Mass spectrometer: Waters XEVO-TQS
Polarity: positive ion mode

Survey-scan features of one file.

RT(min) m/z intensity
8.04 603.452 1.3e8
8.04 145.240 1.3e8
8.11 146.392 1.3e8
8.17 361.257 1.3e8
8.17 605.821 1.3e8
8.24 359.465 1.3e8
8.24 605.885 1.3e8
8.24 146.392 1.3e8
8.28 359.401 1.3e8
8.34 645.184 1.3e8
8.38 644.800 1.3e8
8.38 359.465 1.3e8
8.38 359.529 1.3e8
8.38 359.593 1.3e8
8.38 359.721 1.3e8
8.38 359.785 1.3e8
8.38 359.849 1.3e8
8.38 608.893 1.3e8
8.41 359.977 1.3e8
8.41 608.829 1.3e8
8.82 806.156 1.3e8
8.82 806.285 1.3e8
8.82 806.349 1.3e8
8.82 806.221 1.3e8
8.89 806.669 1.3e8
8.89 806.861 1.3e8
8.89 806.989 1.3e8
8.89 782.347 1.3e8
8.89 781.963 1.3e8
8.89 782.027 1.3e8
8.89 782.091 1.3e8
8.89 782.155 1.3e8
8.89 782.219 1.3e8
8.89 782.283 1.3e8
8.92 759.113 1.3e8
8.92 759.241 1.3e8
8.92 806.541 1.3e8
8.92 806.605 1.3e8
8.92 806.733 1.3e8
8.92 806.797 1.3e8
8.92 806.925 1.3e8
8.92 807.053 1.3e8
8.92 807.117 1.3e8
8.92 807.181 1.3e8
8.92 807.245 1.3e8
8.92 780.298 1.3e8
8.92 780.106 1.3e8
8.92 780.042 1.3e8
8.92 779.914 1.3e8
8.92 779.978 1.3e8
8.92 782.411 1.3e8
8.96 805.645 1.3e8
8.96 803.980 1.3e8
8.96 807.373 1.3e8
8.96 807.437 1.3e8
8.96 781.771 1.3e8
8.96 780.170 1.3e8
8.96 780.362 1.3e8
8.96 780.427 1.3e8
8.96 779.850 1.3e8
8.96 760.009 1.3e8
8.99 755.977 1.3e8
8.99 756.041 1.3e8
8.99 756.104 1.3e8
8.99 756.169 1.3e8
8.99 756.233 1.3e8
8.99 759.305 1.3e8
8.99 759.369 1.3e8
8.99 759.433 1.3e8
8.99 759.497 1.3e8
8.99 759.561 1.3e8
8.99 757.641 1.3e8
8.99 805.580 1.3e8
8.99 804.108 1.3e8
8.99 804.172 1.3e8
8.99 804.236 1.3e8
8.99 804.044 1.3e8
8.99 808.205 1.3e8
8.99 808.269 1.3e8
8.99 808.141 1.3e8
8.99 808.077 1.3e8
8.99 807.565 1.3e8
8.99 807.629 1.3e8
8.99 807.693 1.3e8
8.99 807.757 1.3e8
8.99 807.821 1.3e8
8.99 807.885 1.3e8
8.99 807.949 1.3e8
8.99 808.013 1.3e8
8.99 807.501 1.3e8
8.99 759.625 1.3e8
8.99 782.475 1.3e8
8.99 760.265 1.3e8
8.99 782.667 1.3e8
8.99 782.795 1.3e8
8.99 782.859 1.3e8
8.99 782.923 1.3e8
8.99 781.707 1.3e8
8.99 760.201 1.3e8
8.99 781.130 1.3e8
8.99 780.490 1.3e8
8.99 780.682 1.3e8
8.99 780.811 1.3e8
8.99 780.875 1.3e8
8.99 780.938 1.3e8
8.99 781.003 1.3e8
8.99 781.067 1.3e8
8.99 779.722 1.3e8
8.99 779.786 1.3e8
8.99 759.689 1.3e8
8.99 759.817 1.3e8
8.99 759.881 1.3e8
8.99 759.945 1.3e8
8.99 759.753 1.3e8
8.99 760.073 1.3e8
8.99 760.137 1.3e8
9.02 755.720 1.3e8
9.02 755.785 1.3e8
9.02 755.849 1.3e8
9.02 755.912 1.3e8
9.02 756.297 1.3e8
9.02 756.361 1.3e8
9.02 756.425 1.3e8
9.02 756.553 1.3e8
9.02 756.617 1.3e8
9.02 756.937 1.3e8
9.02 757.001 1.3e8
9.02 757.065 1.3e8
9.02 757.129 1.3e8
9.02 757.193 1.3e8
9.02 756.873 1.3e8
9.02 803.788 1.3e8
9.02 803.852 1.3e8
9.02 803.916 1.3e8
9.02 804.300 1.3e8
9.02 804.364 1.3e8
9.02 808.333 1.3e8
9.02 808.397 1.3e8
9.02 832.015 1.3e8
9.02 829.966 1.3e8
9.02 830.030 1.3e8
9.02 830.094 1.3e8
9.02 830.158 1.3e8
9.02 830.222 1.3e8
9.02 782.539 1.3e8
9.02 760.329 1.3e8
9.02 782.603 1.3e8
9.02 782.731 1.3e8
9.02 782.987 1.3e8
9.02 783.051 1.3e8
9.02 783.115 1.3e8
9.02 781.259 1.3e8
9.02 781.387 1.3e8
9.02 781.643 1.3e8
9.02 783.179 1.3e8
9.02 783.243 1.3e8
9.02 783.307 1.3e8
9.02 781.195 1.3e8
9.02 780.554 1.3e8
9.02 780.619 1.3e8
9.02 780.746 1.3e8
9.02 781.323 1.3e8
9.06 756.489 1.3e8
9.06 756.681 1.3e8
9.06 756.745 1.3e8
9.06 756.809 1.3e8
9.06 757.577 1.3e8
9.06 832.207 1.3e8
9.06 832.271 1.3e8
9.06 832.399 1.3e8
9.06 832.335 1.3e8
9.06 832.143 1.3e8
9.06 808.461 1.3e8
9.06 808.525 1.3e8
9.06 831.823 1.3e8
9.06 831.887 1.3e8
9.06 831.951 1.3e8
9.06 832.079 1.3e8
9.06 781.451 1.3e8
9.06 781.515 1.3e8
9.06 781.579 1.3e8
9.06 784.203 1.3e8
9.06 784.267 1.3e8
9.06 784.331 1.3e8
9.06 784.395 1.3e8
9.06 784.459 1.3e8
9.06 784.139 1.3e8
9.06 783.371 1.3e8
9.06 783.435 1.3e8
9.06 783.499 1.3e8
9.06 783.563 1.3e8
9.06 783.755 1.3e8
9.06 783.819 1.3e8
9.06 783.883 1.3e8
9.06 783.947 1.3e8
9.06 784.011 1.3e8
9.06 784.075 1.3e8
9.06 783.691 1.3e8
9.06 760.393 1.3e8
9.06 779.594 1.3e8
9.06 779.658 1.3e8
9.09 808.589 1.3e8
9.09 808.653 1.3e8
9.09 808.717 1.3e8
9.09 808.845 1.3e8
9.09 808.909 1.3e8
9.09 808.973 1.3e8
9.09 809.037 1.3e8
9.09 808.781 1.3e8
9.09 784.523 1.3e8
9.09 784.587 1.3e8
9.09 784.651 1.3e8
9.09 784.779 1.3e8
9.09 783.627 1.3e8
9.09 760.457 1.3e8
9.13 834.191 1.3e8
9.13 809.101 1.3e8
9.13 809.165 1.3e8
9.13 809.229 1.3e8
9.13 809.293 1.3e8
9.13 784.715 1.3e8
9.13 784.843 1.3e8
9.13 784.907 1.3e8
9.13 784.971 1.3e8
9.13 785.035 1.3e8
9.13 760.521 1.3e8
9.13 760.585 1.3e8
9.13 760.649 1.3e8
9.13 785.099 1.3e8
9.13 785.291 1.3e8
9.13 785.227 1.3e8
9.13 785.163 1.3e8
9.16 359.401 1.3e8
9.16 786.123 1.3e8
9.16 786.315 1.3e8
9.16 833.807 1.3e8
9.16 833.871 1.3e8
9.16 833.935 1.3e8
9.16 833.999 1.3e8
9.16 834.063 1.3e8
9.16 834.127 1.3e8
9.16 834.255 1.3e8
9.16 834.319 1.3e8
9.16 834.383 1.3e8
9.16 834.447 1.3e8
9.16 786.059 1.3e8
9.16 809.805 1.3e8
9.16 810.253 1.3e8
9.16 810.381 1.3e8
9.16 760.713 1.3e8
9.16 760.777 1.3e8
9.16 760.905 1.3e8
9.16 760.969 1.3e8
9.16 761.033 1.3e8
9.16 760.841 1.3e8
9.16 785.867 1.3e8
9.19 786.187 1.3e8
9.19 786.251 1.3e8
9.19 786.379 1.3e8
9.19 786.443 1.3e8
9.19 809.741 1.3e8
9.19 809.869 1.3e8
9.19 809.933 1.3e8
9.19 809.997 1.3e8
9.19 810.061 1.3e8
9.19 810.125 1.3e8
9.19 810.189 1.3e8
9.19 810.317 1.3e8
9.19 810.445 1.3e8
9.19 828.046 1.3e8
9.19 828.110 1.3e8
9.19 828.174 1.3e8
9.19 761.161 1.3e8
9.19 761.225 1.3e8
9.19 761.289 1.3e8
9.19 761.353 1.3e8
9.19 761.097 1.3e8
9.19 785.931 1.3e8
9.19 785.995 1.3e8
9.19 785.675 1.3e8
9.19 785.739 1.3e8
9.19 785.803 1.3e8
9.23 368.169 1.3e8
9.23 368.233 1.3e8
9.23 368.297 1.3e8
9.23 368.362 1.3e8
9.23 604.860 1.3e8
9.23 604.796 1.3e8
9.23 604.732 1.3e8
9.23 786.507 1.3e8
9.23 786.571 1.3e8
9.23 786.635 1.3e8
9.23 786.763 1.3e8
9.23 786.827 1.3e8
9.23 786.699 1.3e8
9.23 786.955 1.3e8
9.23 787.019 1.3e8
9.23 787.083 1.3e8
9.23 787.147 1.3e8
9.23 787.275 1.3e8
